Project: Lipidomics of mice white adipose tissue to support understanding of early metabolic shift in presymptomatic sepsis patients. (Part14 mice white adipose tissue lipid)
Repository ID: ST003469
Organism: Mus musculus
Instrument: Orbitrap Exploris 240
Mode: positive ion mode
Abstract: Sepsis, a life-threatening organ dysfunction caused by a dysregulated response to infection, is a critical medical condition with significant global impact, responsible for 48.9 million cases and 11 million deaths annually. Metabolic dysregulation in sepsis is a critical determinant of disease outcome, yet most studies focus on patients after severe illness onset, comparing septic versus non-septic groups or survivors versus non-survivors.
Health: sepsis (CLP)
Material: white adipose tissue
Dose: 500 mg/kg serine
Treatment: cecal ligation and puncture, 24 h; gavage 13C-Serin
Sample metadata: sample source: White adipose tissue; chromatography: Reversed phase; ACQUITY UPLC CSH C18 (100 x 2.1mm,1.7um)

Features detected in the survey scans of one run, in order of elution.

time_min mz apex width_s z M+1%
2.39 488.311 5.8e5 3 1 34
2.39 498.379 5.7e5 5 1 35
2.39 538.387 5.5e5 8 1 28
2.39 959.689 4.5e5 5 1 55
2.39 691.530 4.4e5 4 1 44
2.39 505.350 4.0e5 5 1 32
2.39 985.704 3.7e5 7 1 48
2.39 942.718 3.4e5 5 - -
2.39 510.392 2.8e5 9 - -
2.39 503.335 2.3e5 4 - -
2.39 675.487 2.2e5 5 - -
2.39 433.293 2.2e5 3 - -
2.39 971.738 2.2e5 6 - -
2.39 579.108 2.1e5 8 - -
2.40 337.167 2.4e6 4 1 19
2.40 210.110 1.4e6 6 1 12
2.40 371.240 1.3e6 7 1 19
2.40 985.612 1.1e6 6 1 31
2.40 379.282 9.9e5 5 1 30
2.40 599.435 9.3e5 4 1 46
2.40 917.622 8.8e5 5 1 56
2.40 719.331 8.7e5 3 1 60
2.40 978.592 7.7e5 4 1 60
2.40 530.191 7.3e5 6 1 29
2.40 1218.844 7.2e5 5 1 84
2.40 353.266 7.2e5 5 - -
2.40 405.155 7.2e5 6 1 21
2.40 717.332 6.8e5 3 1 45
2.40 992.644 6.8e5 4 1 55
2.40 469.120 6.7e5 4 1 27
2.40 703.354 6.2e5 4 1 33
2.40 415.237 5.6e5 5 1 25
2.40 687.378 5.4e5 4 1 49
2.40 682.387 5.3e5 6 - -
2.40 1280.815 4.9e5 5 1 88
2.40 334.159 4.5e5 6 - -
2.40 464.129 4.2e5 5 - -
2.40 511.205 4.2e5 3 - -
2.40 916.621 4.0e5 5 - -
2.40 273.917 4.0e5 4 - -
2.40 953.567 4.0e5 3 - -
2.40 474.201 3.8e5 4 - -
2.40 716.363 3.7e5 4 1 45
2.40 1234.818 3.6e5 5 1 104
2.40 484.152 3.5e5 4 - -
2.40 1060.632 3.5e5 5 1 76
2.40 698.363 3.4e5 4 - -
2.40 639.496 3.4e5 3 - -
2.40 331.248 3.2e5 8 - -
2.40 621.417 3.1e5 5 1 36
2.40 649.473 3.1e5 5 - -
2.40 766.349 2.9e5 5 - -
2.40 546.353 2.9e5 6 - -
2.40 232.890 2.8e5 4 - -
2.40 921.647 2.7e5 3 1 79
2.40 485.135 2.7e5 3 - -
2.40 415.211 2.6e5 3 - -
2.40 709.302 2.6e5 3 - -
2.40 952.571 2.4e5 5 - -
2.40 508.152 2.4e5 3 - -
2.40 475.117 2.4e5 4 - -
2.40 748.382 2.3e5 4 - -
2.40 696.439 2.3e5 6 1 49
2.40 615.494 2.3e5 5 - -
2.40 1212.827 2.3e5 3 1 63
2.40 483.179 2.3e5 6 - -
2.40 901.644 2.2e5 4 1 61
2.40 705.380 2.2e5 7 - -
2.40 392.221 2.2e5 5 - -
2.40 250.901 2.2e5 3 - -
2.40 277.008 2.1e5 4 - -
2.40 496.180 2.1e5 4 - -
2.40 665.431 2.1e5 5 1 55
2.40 636.556 1.9e5 4 - -
2.40 263.237 1.9e5 5 - -
2.40 228.105 1.8e5 26 - -
2.41 465.125 2.1e6 4 1 24
2.41 758.409 1.9e6 4 1 45
2.41 699.360 1.7e6 4 1 44
2.41 255.944 1.6e6 4 - -
2.41 667.410 1.6e6 5 1 49
2.41 451.185 1.5e6 5 1 35
2.41 232.928 1.5e6 5 - -
2.41 467.163 1.0e6 5 1 24
2.41 524.174 9.4e5 4 1 28
2.41 687.410 7.9e5 4 1 45
2.41 493.232 7.6e5 5 1 37
2.41 755.397 6.5e5 5 1 48
2.41 433.175 6.5e5 5 1 35
2.41 335.167 6.3e5 5 1 22
2.41 467.205 6.1e5 5 - -
2.41 1046.580 6.0e5 5 1 87
2.41 360.221 5.3e5 4 1 22
2.41 693.426 5.3e5 5 1 42
2.41 645.503 5.1e5 5 1 42
2.41 744.357 4.6e5 4 1 48
2.41 239.967 4.6e5 4 - -
2.41 274.975 4.3e5 5 - -
2.41 365.200 4.3e5 4 - -
2.41 663.514 4.2e5 4 1 39
2.41 325.211 4.1e5 5 - -
2.41 337.205 4.1e5 4 - -
2.41 826.397 4.0e5 5 1 52
2.41 707.351 4.0e5 4 - -
2.41 216.951 3.9e5 5 - -
2.41 341.185 3.9e5 5 - -
2.41 271.916 3.7e5 4 - -
2.41 453.172 3.7e5 4 - -
2.41 715.404 3.6e5 4 1 51
2.41 949.638 3.6e5 4 1 48
2.41 989.633 3.5e5 5 1 60
2.41 813.346 3.3e5 6 1 37
2.41 258.997 3.2e5 5 - -
2.41 425.179 3.1e5 3 - -
2.41 509.208 3.1e5 4 - -
2.41 473.120 3.0e5 5 - -
2.41 933.596 2.9e5 5 1 60
2.41 230.890 2.9e5 5 - -
2.41 273.955 2.9e5 4 - -
2.41 250.939 2.7e5 4 - -
2.41 248.900 2.5e5 4 - -
2.41 812.344 2.5e5 5 - -
2.41 524.371 2.4e5 7 - -
2.41 453.146 2.3e5 4 - -
2.41 654.332 2.3e5 6 1 32
2.41 709.352 2.3e5 3 - -
2.41 715.333 2.2e5 4 - -
2.41 506.151 2.1e5 3 - -
2.41 788.435 2.1e5 3 - -
2.41 949.568 2.1e5 4 - -
2.41 516.139 2.0e5 5 - -
2.41 887.667 2.0e5 3 - -
2.41 257.977 1.9e5 5 - -
2.41 385.179 1.9e5 5 - -
2.41 514.146 1.9e5 3 - -
2.42 764.426 1.4e6 6 1 46
2.42 490.178 5.0e5 5 1 37
2.42 300.145 4.7e5 24 - -
2.42 236.168 4.6e5 8 - -
2.42 927.660 4.6e5 5 1 69
2.42 357.147 4.2e5 5 - -
2.42 403.155 3.7e5 6 - -
2.42 651.433 3.4e5 4 1 63
2.42 371.163 3.3e5 5 - -
2.42 521.162 3.1e5 5 - -
2.42 1052.598 2.0e5 5 1 84
2.42 245.100 2.0e5 7 - -
2.42 399.179 1.9e5 5 - -
2.42 659.414 1.9e5 4 - -
2.43 690.141 1.8e6 4 1 61
2.43 984.609 1.5e6 6 - -
2.43 387.182 1.2e6 6 1 23
2.43 750.374 1.2e6 5 1 68
2.43 969.731 1.0e6 6 1 57
2.43 532.370 5.7e5 10 1 27
2.43 998.661 5.4e5 5 1 61
2.43 1000.583 4.9e5 5 1 74
2.43 767.348 3.0e5 6 1 58
2.43 722.380 2.5e5 5 1 37
2.43 780.396 2.4e5 5 1 52
2.43 968.734 2.2e5 6 - -
2.43 395.256 1.9e5 5 - -
2.43 1014.639 1.9e5 5 1 63
2.44 429.089 2.1e6 5 1 39
2.44 447.099 1.0e6 4 1 40
2.44 408.309 6.6e5 3 1 27
2.44 537.149 6.3e5 5 1 45
2.44 250.178 4.8e5 3 - -
2.44 266.173 3.8e5 6 - -
2.44 517.140 3.4e5 8 1 31
2.44 455.169 3.0e5 7 1 36
2.44 689.406 2.8e5 6 1 39
2.44 221.175 2.7e5 3 - -
2.45 424.283 5.7e5 3 1 27
2.47 547.339 6.7e5 7 1 39
2.47 484.436 6.0e5 5 1 29
2.47 228.196 4.7e5 4 - -
2.47 459.416 2.0e5 4 1 35
2.47 244.191 1.8e5 4 - -
2.48 526.410 1.8e6 8 1 32
2.48 531.366 1.4e6 9 - -
2.48 431.384 2.6e5 4 1 29
2.48 491.373 2.6e5 7 1 34
2.48 582.208 2.3e5 5 - -
2.49 500.395 3.7e5 9 1 34
2.49 483.368 3.7e5 4 - -
2.52 568.458 3.4e5 5 1 33
2.52 660.485 3.2e5 5 1 45
2.52 704.191 2.1e5 5 - -
2.53 582.473 3.3e5 7 1 41
2.54 554.442 1.0e6 6 1 36
2.54 498.379 2.7e5 5 1 35
2.54 421.195 2.1e5 4 1 29
2.57 556.459 7.0e5 8 1 37
2.57 528.427 2.2e5 7 1 38
2.57 614.143 2.2e5 6 1 50
2.61 469.081 6.7e5 4 1 36
2.61 447.099 6.0e5 5 1 41
2.61 429.089 4.3e5 5 1 36
2.61 485.055 2.2e5 4 1 36
